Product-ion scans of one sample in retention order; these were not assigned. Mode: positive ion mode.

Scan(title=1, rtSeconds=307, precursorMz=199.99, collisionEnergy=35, masses=np.array([144.0506,158.8721,182.2108]), heights=np.array([2.3,100.0,14.2]))

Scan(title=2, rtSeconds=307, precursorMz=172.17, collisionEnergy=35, masses=np.array([130.8798,143.9138,148.8531,153.9958]), heights=np.array([100.0,2.4,4.0,31.3]))

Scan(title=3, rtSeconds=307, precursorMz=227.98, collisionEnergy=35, masses=np.array([186.8687,207.4759,209.7482,216.2199]), heights=np.array([100.0,2.1,3.8,2.1]))

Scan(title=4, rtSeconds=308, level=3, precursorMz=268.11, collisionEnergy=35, masses=np.array([212.0678,252.1413]), heights=np.array([100.0,8.4]))

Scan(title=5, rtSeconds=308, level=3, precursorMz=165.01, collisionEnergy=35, masses=np.array([101.5410,128.8977,137.0488,146.3197,146.9711]), heights=np.array([6.0,26.2,5.4,7.2,100.0]))

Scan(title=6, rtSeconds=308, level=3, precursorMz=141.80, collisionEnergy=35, masses=np.array([97.8967,113.9781]), heights=np.array([100.0,18.7]))

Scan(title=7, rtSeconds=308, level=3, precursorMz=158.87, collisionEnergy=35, masses=np.array([96.8031,114.9097,128.7557]), heights=np.array([100.0,49.8,5.7]))

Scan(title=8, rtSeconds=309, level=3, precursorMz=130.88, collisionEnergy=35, masses=np.array([112.8664,114.9790]), heights=np.array([100.0,7.6]))

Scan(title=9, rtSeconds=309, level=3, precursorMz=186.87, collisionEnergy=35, masses=np.array([97.0509,114.8738,124.8933,143.0252,145.8221,163.8716]), heights=np.array([2.9,17.3,52.3,14.9,100.0,3.2]))

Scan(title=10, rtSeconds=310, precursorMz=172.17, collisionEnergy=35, masses=np.array([112.9137,125.9984,130.9190,144.1275,152.9570,153.9703]), heights=np.array([15.6,9.9,100.0,4.7,4.0,43.6]))

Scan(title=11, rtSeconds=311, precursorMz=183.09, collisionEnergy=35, masses=np.array([110.8736,129.0110,141.8763,146.9202,164.9959]), heights=np.array([2.1,7.5,57.9,55.9,100.0]))

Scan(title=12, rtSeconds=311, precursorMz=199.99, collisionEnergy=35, masses=np.array([158.9149,172.1169,182.0533]), heights=np.array([100.0,4.1,3.0]))

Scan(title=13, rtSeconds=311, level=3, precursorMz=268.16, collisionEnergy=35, masses=np.array([212.1295,252.1173]), heights=np.array([100.0,4.9]))

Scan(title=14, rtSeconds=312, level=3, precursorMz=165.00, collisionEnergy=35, masses=np.array([108.8897,110.9158,128.9298,146.8981]), heights=np.array([2.2,5.2,16.9,100.0]))

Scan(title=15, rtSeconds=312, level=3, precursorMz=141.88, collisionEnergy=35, masses=np.array([97.9153]), heights=np.array([100.0]))

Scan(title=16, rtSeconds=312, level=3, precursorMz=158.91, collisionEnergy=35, masses=np.array([96.8393,112.8686,114.8127,116.8787,117.6462,128.9671,138.7829]), heights=np.array([100.0,3.5,27.5,3.7,6.0,3.1,2.6]))

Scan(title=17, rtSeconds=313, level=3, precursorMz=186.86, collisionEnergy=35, masses=np.array([96.8734,114.8271,124.8108,140.9167,142.8874,145.8542,163.5311,167.1523]), heights=np.array([11.5,49.4,27.1,4.6,34.0,100.0,2.3,2.3]))

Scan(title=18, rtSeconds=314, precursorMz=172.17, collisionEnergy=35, masses=np.array([95.9960,112.1501,112.9594,125.9204,130.9288,144.1265,154.0243]), heights=np.array([3.1,5.2,9.1,5.2,100.0,4.7,54.0]))

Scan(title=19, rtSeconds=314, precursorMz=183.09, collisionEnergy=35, masses=np.array([128.9320,141.8282,146.9515,164.8987]), heights=np.array([14.7,68.1,50.8,100.0]))

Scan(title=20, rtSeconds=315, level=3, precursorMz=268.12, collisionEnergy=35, masses=np.array([212.0898,252.1926]), heights=np.array([100.0,6.7]))

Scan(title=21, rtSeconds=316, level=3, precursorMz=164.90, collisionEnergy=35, masses=np.array([86.9411,128.9551,136.9786,146.9177,148.0530]), heights=np.array([3.3,32.4,8.5,100.0,2.9]))

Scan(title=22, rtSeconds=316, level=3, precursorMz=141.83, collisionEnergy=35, masses=np.array([97.8733,113.9274]), heights=np.array([100.0,3.9]))

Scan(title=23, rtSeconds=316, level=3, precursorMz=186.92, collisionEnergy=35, masses=np.array([96.7781,114.8734,124.8671,142.8625,145.8795,163.7959,168.9373]), heights=np.array([16.4,23.2,25.2,18.6,100.0,7.6,4.7]))

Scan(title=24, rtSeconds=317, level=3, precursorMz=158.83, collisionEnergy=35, masses=np.array([96.8696,114.8552,118.0384,140.6015]), heights=np.array([100.0,34.0,8.2,4.5]))

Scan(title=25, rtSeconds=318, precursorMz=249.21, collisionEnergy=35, masses=np.array([100.9005,116.9949,172.9140,175.1381,177.0668,179.0525,202.8878,230.9855]), heights=np.array([2.2,10.1,100.0,2.9,2.1,3.7,13.2,15.0]))

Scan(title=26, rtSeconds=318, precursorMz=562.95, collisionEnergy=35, masses=np.array([165.1058,199.0060,334.2776,465.2213,467.8876,482.7578,486.9016,510.4695,513.6217,516.7366,521.6240,525.0932,535.8157,542.5419,544.4783,545.7328,548.4152]), heights=np.array([36.6,12.2,26.5,58.4,10.3,24.3,27.7,71.8,26.5,100.0,70.2,15.1,13.1,28.3,50.7,37.5,81.2]))

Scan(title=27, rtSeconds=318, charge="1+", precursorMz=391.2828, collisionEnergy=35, masses=np.array([148.9118,150.0350,168.0099,260.3292,280.1739,302.9182,328.4093,346.0966,347.3915,351.0195,355.7084,373.9437,383.0750]), heights=np.array([100.0,9.4,7.6,20.8,87.1,7.8,12.2,14.0,19.2,44.4,3.6,17.2,3.1]))

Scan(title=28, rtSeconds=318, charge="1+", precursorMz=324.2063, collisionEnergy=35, masses=np.array([268.1399,269.2447,283.8351]), heights=np.array([22.9,100.0,2.3]))

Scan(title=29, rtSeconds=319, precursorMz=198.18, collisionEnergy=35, masses=np.array([69.0435,80.8845,82.9864,91.0231,92.9635,95.0145,95.9835,96.9369,99.9301,106.9226,109.8440,110.9366,113.9542,120.8782,124.9892,126.1077,135.1428,139.0444,142.1280,151.9725,156.8313,170.0650,179.9457,181.2276]), heights=np.array([14.1,21.3,40.4,4.1,42.7,27.6,6.0,54.1,13.5,29.5,5.3,23.2,25.5,33.8,30.5,9.5,4.8,13.2,3.3,43.7,84.8,19.8,100.0,8.4]))

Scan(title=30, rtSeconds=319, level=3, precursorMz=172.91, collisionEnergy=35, masses=np.array([58.6455,114.9691,116.9708]), heights=np.array([14.7,33.1,100.0]))

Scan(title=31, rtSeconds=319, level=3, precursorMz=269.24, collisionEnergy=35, masses=np.array([200.6941,211.9320,213.0796,253.1648]), heights=np.array([10.2,26.5,100.0,5.9]))

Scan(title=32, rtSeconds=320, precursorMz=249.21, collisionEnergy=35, masses=np.array([114.8594,116.8426,150.8901,173.0101,174.8058,193.2270,202.9972,204.7964,207.0109,208.1073,220.9508,231.0422]), heights=np.array([35.0,8.9,2.2,100.0,11.6,5.3,9.7,2.2,4.7,2.7,7.2,17.1]))

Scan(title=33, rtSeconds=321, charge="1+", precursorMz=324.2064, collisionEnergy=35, masses=np.array([212.1755,213.1001,268.2577,269.2382,283.8667]), heights=np.array([2.5,2.7,24.7,100.0,3.0]))

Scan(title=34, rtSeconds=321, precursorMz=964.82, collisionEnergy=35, masses=np.array([609.8075,842.5524]), heights=np.array([71.8,100.0]))

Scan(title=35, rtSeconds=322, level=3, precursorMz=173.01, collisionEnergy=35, masses=np.array([58.8926,96.7494,114.9917,117.0507]), heights=np.array([48.4,18.7,28.1,100.0]))

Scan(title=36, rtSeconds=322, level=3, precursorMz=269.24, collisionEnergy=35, masses=np.array([166.8361,212.1050,213.0490,253.0148]), heights=np.array([4.4,25.4,100.0,4.9]))

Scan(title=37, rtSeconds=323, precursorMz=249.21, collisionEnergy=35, masses=np.array([101.0227,114.8909,127.0641,159.0730,173.0058,174.9377,176.0126,178.9522,192.9170,203.1786,226.8328,230.2807,231.0836]), heights=np.array([2.6,14.5,2.1,5.9,100.0,9.6,3.6,3.1,5.4,2.1,5.3,2.4,5.1]))

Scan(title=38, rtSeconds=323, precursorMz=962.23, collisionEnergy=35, masses=np.array([708.8452,820.7878,836.0090,838.4645,875.6183,926.2641,947.7862]), heights=np.array([48.3,34.9,46.7,22.9,92.2,100.0,56.6]))

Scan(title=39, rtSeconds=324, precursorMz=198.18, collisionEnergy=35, masses=np.array([67.0105,70.9991,72.0296,78.9701,81.0170,82.9188,86.0443,95.0353,96.8542,100.0648,104.8806,110.8409,112.0060,113.8886,120.9769,124.0381,126.9769,128.1212,135.1137,138.0824,139.0128,140.9138,152.1470,156.1757,156.9700,166.0813,170.0730,177.0174,179.9760]), heights=np.array([2.1,4.0,7.9,12.6,11.4,53.6,3.5,10.3,54.0,18.9,4.6,38.2,3.0,11.6,22.2,6.2,2.9,11.9,5.3,3.6,20.8,10.6,6.6,11.7,100.0,6.1,13.5,5.3,83.4]))

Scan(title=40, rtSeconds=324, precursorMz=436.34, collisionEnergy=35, masses=np.array([278.9192,320.8275,391.0815,395.9582,400.1873]), heights=np.array([2.2,2.1,100.0,2.3,3.8]))

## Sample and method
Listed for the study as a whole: food metagenome, blank sample
Instrument: LTQ-FT (Thermo Fisher Scientific)
Sample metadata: organism: food metagenome; food: Pork sausage Vienna
Dataset: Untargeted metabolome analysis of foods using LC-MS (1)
